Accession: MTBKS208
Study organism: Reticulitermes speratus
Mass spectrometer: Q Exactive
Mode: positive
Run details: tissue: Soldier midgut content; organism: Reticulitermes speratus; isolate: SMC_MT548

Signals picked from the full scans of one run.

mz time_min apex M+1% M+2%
345.018 32.19 4.4e4 - -
322.868 32.19 3.9e4 - -
327.904 32.19 3.9e4 - -
273.185 32.19 3.5e4 - -
304.271 32.19 3.4e4 - -
295.149 32.19 3.1e4 - -
925.518 32.22 6.4e4 - -
304.307 32.22 4.2e4 - -
288.217 32.22 4.1e4 - -
244.191 32.22 3.6e4 - -
304.267 32.26 7.4e4 - -
414.173 32.26 6.6e4 - -
258.900 32.26 4.6e4 - -
277.910 32.26 3.6e4 - -
664.491 32.29 7.4e4 - -
379.394 32.29 6.1e4 - -
330.966 32.29 3.6e4 - -
350.060 32.29 3.0e4 - -
586.439 32.33 9.0e4 53 -
778.479 32.36 1.0e5 - -
784.488 32.36 4.8e4 - -
810.527 32.36 3.2e4 - -
281.247 32.36 2.6e4 - -
715.576 32.39 1.2e5 37 -
366.866 32.39 3.3e4 - -
403.002 32.39 2.4e4 - -
368.389 32.43 6.7e4 - -
770.511 32.46 8.6e4 40 -
830.495 32.46 6.9e4 62 -
675.544 32.48 1.0e5 59 -
510.488 32.48 7.1e4 - -
304.234 32.48 4.9e4 - -
697.526 32.48 3.8e4 - -
377.018 32.48 3.1e4 - -
372.883 32.48 2.9e4 - -
336.844 32.48 2.5e4 - -
394.353 32.48 2.5e4 - -
728.524 32.51 8.7e4 65 -
311.930 32.51 6.5e4 - -
859.532 32.51 5.3e4 50 -
735.563 32.51 4.8e4 - -
875.504 32.51 3.3e4 - -
653.415 32.51 2.5e4 - -
310.977 32.51 2.5e4 - -
361.913 32.54 2.4e4 - -
274.873 32.54 2.3e4 - -
489.398 32.54 2.3e4 - -
661.528 32.58 6.2e4 52 -
571.906 32.58 2.3e4 - -
712.490 32.62 8.8e4 53 -
386.254 32.62 2.6e4 - -
628.468 32.65 7.8e4 38 -
664.492 32.65 4.5e4 - -
786.593 32.65 3.6e4 - -
310.840 32.65 2.7e4 - -
298.073 32.65 2.4e4 - -
644.442 32.68 4.2e4 - -
411.362 32.72 4.9e4 - -
689.497 32.72 4.2e4 - -
227.016 32.72 2.7e4 - -
222.112 32.72 2.6e4 - -
705.471 32.75 5.2e4 - -
740.547 32.75 4.6e4 - -
904.590 32.75 3.7e4 - -
555.354 32.75 3.4e4 - -
512.331 32.75 2.9e4 - -
321.206 32.75 2.5e4 - -
371.167 32.75 2.4e4 - -
499.472 32.78 5.0e4 - -
332.279 32.78 4.5e4 - -
738.529 32.78 3.3e4 - -
342.963 32.78 2.4e4 - -
576.499 32.82 4.3e4 - -
335.222 32.82 3.1e4 - -
255.232 32.82 2.2e4 - -
863.565 32.85 1.1e5 73 -
603.535 32.85 1.1e5 48 -
923.504 32.85 9.7e4 53 -
907.529 32.85 8.5e4 - -
590.491 32.85 4.9e4 - -
304.266 32.89 8.3e4 - -
447.396 32.89 7.7e4 - -
745.586 32.89 5.4e4 - -
729.526 32.89 3.7e4 - -
544.458 32.92 6.6e4 - -
534.488 32.92 6.0e4 - -
700.573 32.92 5.9e4 53 -
804.552 32.95 5.5e4 - -
657.534 32.95 4.9e4 - -
730.584 32.95 4.3e4 - -
230.124 32.95 3.5e4 - -
820.526 32.95 3.3e4 - -
304.311 32.95 3.2e4 - -
333.974 32.95 2.7e4 - -
422.290 32.95 2.5e4 - -
562.448 32.99 8.1e4 - -
750.446 32.99 6.9e4 44 -
734.471 32.99 6.8e4 - -
722.557 32.99 5.8e4 - -
739.573 32.99 4.3e4 - -
320.207 32.99 2.3e4 - -
774.461 33.03 3.7e4 - -
394.353 33.03 3.1e4 - -
252.123 33.03 2.3e4 - -
762.530 33.06 7.1e4 - -
947.503 33.06 5.3e4 - -
627.535 33.06 5.2e4 - -
638.609 33.06 3.5e4 - -
304.271 33.06 3.2e4 - -
887.560 33.09 7.1e4 - -
766.560 33.09 6.3e4 - -
258.899 33.09 4.6e4 - -
266.938 33.09 3.1e4 - -
226.180 33.09 2.8e4 - -
429.373 33.13 8.6e4 - -
868.592 33.13 5.5e4 74 -
842.522 33.13 4.3e4 - -
769.555 33.13 3.7e4 - -
378.978 33.13 3.0e4 - -
366.866 33.13 2.3e4 - -
687.544 33.16 6.2e4 - -
595.491 33.16 5.9e4 - -
638.270 33.16 5.2e4 - -
304.263 33.16 4.9e4 - -
658.510 33.16 4.6e4 - -
611.465 33.16 3.7e4 - -
763.532 33.16 3.5e4 - -
832.242 33.16 2.6e4 - -
270.279 33.16 2.4e4 - -
279.232 33.16 2.3e4 - -
603.535 33.19 8.0e4 61 -
512.504 33.19 6.8e4 37 -
690.551 33.19 6.7e4 40 -
848.541 33.19 5.6e4 - -
695.507 33.19 4.9e4 - -
711.481 33.19 4.9e4 - -
784.525 33.19 4.4e4 - -
380.017 33.19 3.8e4 - -
828.516 33.19 3.4e4 - -
864.513 33.19 3.3e4 - -
768.589 33.19 3.0e4 - -
550.460 33.19 2.4e4 - -
256.904 33.19 2.3e4 - -
923.504 33.23 8.1e4 - -
907.526 33.23 5.1e4 - -
226.159 33.27 2.5e4 - -
846.542 33.30 8.7e4 58 -
304.304 33.30 3.3e4 - -
810.530 33.33 1.1e5 - -
998.292 33.33 8.4e4 72 67
336.008 33.33 3.2e4 - -
960.596 33.33 3.1e4 - -
448.400 33.33 2.8e4 - -
306.894 33.33 2.7e4 - -
373.963 33.33 2.5e4 - -
554.515 33.37 5.6e4 - -
513.843 33.37 2.3e4 - -
789.577 33.40 7.4e4 61 -
238.064 33.40 3.9e4 - -
252.882 33.40 3.4e4 - -
403.002 33.40 2.5e4 - -
547.400 33.44 1.1e5 40 -
906.497 33.44 9.8e4 - -
785.664 33.44 8.8e4 - -
678.508 33.44 8.5e4 39 -
304.230 33.44 8.3e4 - -
585.356 33.44 6.7e4 - -
864.527 33.44 6.2e4 - -
226.180 33.44 2.3e4 - -
811.601 33.47 1.1e5 - -
884.511 33.47 9.9e4 - -
886.513 33.47 9.8e4 - -
936.527 33.47 8.7e4 - -
795.576 33.47 8.2e4 94 -
411.770 33.47 7.4e4 - -
926.524 33.47 5.3e4 - -
335.222 33.47 4.5e4 - -
359.994 33.47 4.4e4 - -
900.555 33.47 4.3e4 - -
744.554 33.47 3.8e4 - -
377.018 33.47 3.2e4 - -
318.153 33.47 3.1e4 - -
734.570 33.51 1.1e5 - -
595.491 33.51 9.9e4 41 -
904.542 33.51 9.0e4 - -
647.549 33.51 8.7e4 40 -
922.469 33.51 8.2e4 - -
681.531 33.51 6.9e4 - -
590.536 33.51 5.3e4 - -
697.505 33.51 4.7e4 - -
778.479 33.51 3.4e4 - -
452.322 33.51 3.3e4 - -
436.775 33.51 3.1e4 - -
762.501 33.51 2.9e4 - -
669.532 33.51 2.7e4 - -
611.465 33.55 6.8e4 39 -
880.499 33.55 4.5e4 - -
246.170 33.55 3.7e4 - -
349.997 33.55 2.8e4 - -
304.194 33.55 2.7e4 - -
227.201 33.55 2.3e4 - -
313.143 33.55 2.3e4 - -
458.162 33.58 6.6e4 - -
834.526 33.58 5.5e4 - -
850.498 33.58 4.3e4 - -
283.225 33.58 3.7e4 - -
747.602 33.58 3.7e4 - -
724.573 33.61 8.8e4 - -
614.486 33.61 5.8e4 - -
790.551 33.61 5.3e4 - -
705.556 33.61 5.1e4 - -
868.592 33.61 4.7e4 - -
828.511 33.61 3.7e4 - -
551.444 33.61 3.6e4 - -
535.470 33.61 2.9e4 - -
333.974 33.61 2.7e4 - -
366.867 33.61 2.6e4 - -
714.588 33.61 2.5e4 - -
350.327 33.61 2.3e4 - -
796.585 33.64 8.4e4 47 -
811.532 33.64 5.9e4 - -
513.488 33.64 5.3e4 41 -
792.434 33.64 3.4e4 - -
320.207 33.64 2.3e4 - -
760.487 33.68 7.7e4 42 -
776.462 33.68 7.2e4 42 -
916.570 33.68 4.2e4 - -
800.476 33.68 3.5e4 - -
778.559 33.68 2.9e4 - -
251.047 33.68 2.8e4 - -
319.872 33.68 2.3e4 - -
726.505 33.71 9.4e4 54 -
592.471 33.71 4.1e4 - -
894.607 33.71 3.5e4 - -
388.342 33.71 2.7e4 - -
338.842 33.71 2.4e4 - -
554.515 33.74 1.1e5 37 -
751.573 33.74 1.0e5 65 -
442.462 33.74 8.6e4 - -
425.435 33.74 6.7e4 - -
304.266 33.74 6.6e4 - -
711.542 33.74 5.8e4 54 -
576.497 33.74 5.4e4 - -
743.483 33.74 3.2e4 - -
379.750 33.74 2.6e4 - -
642.484 33.78 7.0e4 - -
361.913 33.78 2.3e4 - -
484.452 33.82 1.1e5 28 -
770.571 33.82 1.0e5 45 -
658.458 33.82 3.9e4 - -
691.566 33.82 2.6e4 - -
332.068 33.82 2.3e4 - -
397.383 33.85 7.1e4 - -
719.606 33.85 5.3e4 - -
388.857 33.85 2.3e4 - -
336.843 33.85 2.3e4 - -
816.537 33.88 3.7e4 - -
555.355 33.88 3.5e4 - -
697.504 33.88 3.2e4 - -
428.382 33.88 3.0e4 - -
373.963 33.92 2.8e4 - -
756.554 33.96 1.1e5 48 -
854.490 33.96 6.9e4 - -
304.187 33.96 3.9e4 - -
295.150 33.96 2.8e4 - -
303.217 33.96 2.7e4 - -
328.285 33.96 2.4e4 - -
864.448 33.99 1.2e5 37 52
842.464 33.99 1.1e5 - -
798.459 33.99 1.1e5 55 -
841.459 33.99 7.3e4 - -
923.496 33.99 6.9e4 - -
884.475 33.99 6.1e4 - -
855.506 33.99 5.3e4 - -
900.448 33.99 5.3e4 - -
932.436 33.99 5.2e4 - -
276.217 33.99 5.0e4 - -
697.228 33.99 4.8e4 - -
862.488 33.99 4.2e4 - -
880.420 33.99 4.1e4 - -
704.568 33.99 3.9e4 - -
601.494 33.99 3.1e4 - -
239.143 33.99 2.8e4 - -
571.280 33.99 2.8e4 - -
799.282 33.99 2.6e4 - -
281.100 33.99 2.4e4 - -
870.465 34.02 8.3e4 55 -
769.560 34.02 8.0e4 - -
304.266 34.02 7.4e4 - -
517.426 34.02 4.4e4 - -
371.168 34.02 2.7e4 - -
246.170 34.02 2.6e4 - -
906.607 34.06 1.1e5 56 -
574.460 34.06 7.6e4 - -
558.486 34.06 6.0e4 - -
604.507 34.06 4.6e4 - -
694.534 34.06 4.3e4 - -
355.284 34.06 3.6e4 - -
886.436 34.06 3.4e4 - -
394.353 34.06 2.9e4 - -
433.214 34.06 2.9e4 - -
287.089 34.06 2.5e4 - -
293.884 34.06 2.3e4 - -
796.586 34.09 9.9e4 52 -
927.536 34.09 5.0e4 - -
782.557 34.09 3.6e4 - -
336.008 34.09 2.4e4 - -
715.513 34.09 2.4e4 - -
776.544 34.13 3.5e4 - -
766.581 34.13 3.4e4 - -
235.190 34.13 3.1e4 - -
710.508 34.13 2.9e4 - -
274.873 34.13 2.8e4 - -
225.148 34.13 2.4e4 - -
744.598 34.16 1.1e5 - -
484.451 34.16 3.6e4 - -
609.389 34.16 3.0e4 - -
335.972 34.16 2.3e4 - -
802.560 34.16 2.3e4 - -
742.482 34.19 4.7e4 - -
728.519 34.19 2.8e4 - -
693.531 34.23 9.7e4 - -
625.481 34.23 9.7e4 33 -
709.504 34.23 4.9e4 - -
609.507 34.26 7.4e4 - -
604.552 34.26 6.3e4 - -
726.589 34.26 3.2e4 - -
615.487 34.26 2.4e4 - -
228.979 34.26 2.3e4 - -
708.578 34.29 7.4e4 - -
420.319 34.29 5.1e4 - -
378.978 34.29 3.3e4 - -
674.512 34.29 3.1e4 - -
380.017 34.29 3.1e4 - -
251.037 34.29 2.6e4 - -
375.007 34.29 2.5e4 - -
310.977 34.29 2.4e4 - -
393.065 34.33 6.0e4 - -
485.493 34.33 3.2e4 - -
377.018 34.33 3.0e4 - -
288.217 34.33 2.6e4 - -
661.564 34.33 2.6e4 - -
342.962 34.33 2.5e4 - -
530.457 34.36 7.2e4 - -
551.387 34.36 4.6e4 - -
687.202 34.36 3.4e4 - -
551.407 34.36 3.1e4 - -
276.121 34.36 2.8e4 - -
513.429 34.36 2.8e4 - -
269.247 34.36 2.3e4 - -
871.568 34.40 1.2e5 47 -
887.540 34.40 1.1e5 47 -
274.274 34.40 3.8e4 - -
589.556 34.40 3.7e4 - -
254.881 34.40 3.4e4 - -
302.934 34.40 2.7e4 - -
318.228 34.40 2.7e4 - -
231.971 34.40 2.4e4 - -
224.956 34.40 2.4e4 - -
540.161 34.40 2.3e4 - -
756.552 34.43 7.6e4 44 -
330.008 34.43 3.1e4 - -
909.522 34.43 2.7e4 - -
318.153 34.43 2.6e4 - -
281.247 34.43 2.6e4 - -
386.253 34.43 2.6e4 - -
240.930 34.43 2.4e4 - -
772.526 34.46 4.1e4 - -
513.843 34.46 2.9e4 - -
768.494 34.50 1.1e5 43 -
790.477 34.50 3.7e4 - -
388.857 34.50 3.1e4 - -
361.913 34.50 2.7e4 - -
744.595 34.53 1.1e5 53 -
568.530 34.53 5.6e4 - -
766.580 34.53 5.5e4 - -
676.527 34.53 4.8e4 - -
505.381 34.53 3.6e4 - -
768.590 34.53 3.4e4 - -
335.033 34.53 3.1e4 - -
330.916 34.53 3.0e4 - -
590.512 34.53 2.7e4 - -
318.908 34.60 3.8e4 - -
609.507 34.64 1.0e5 45 -
604.552 34.64 8.4e4 - -
754.539 34.64 7.9e4 - -
304.266 34.64 6.8e4 - -
556.494 34.64 6.1e4 - -
696.550 34.64 4.0e4 - -
270.279 34.64 2.6e4 - -
369.125 34.64 2.4e4 - -
872.542 34.67 5.8e4 - -
577.423 34.67 5.5e4 - -
761.221 34.67 3.4e4 - -
335.222 34.67 3.3e4 - -
790.556 34.70 1.2e5 - -
485.493 34.70 1.2e5 - -
912.526 34.70 1.1e5 42 -
511.830 34.70 1.0e5 - -
903.537 34.70 9.9e4 63 -
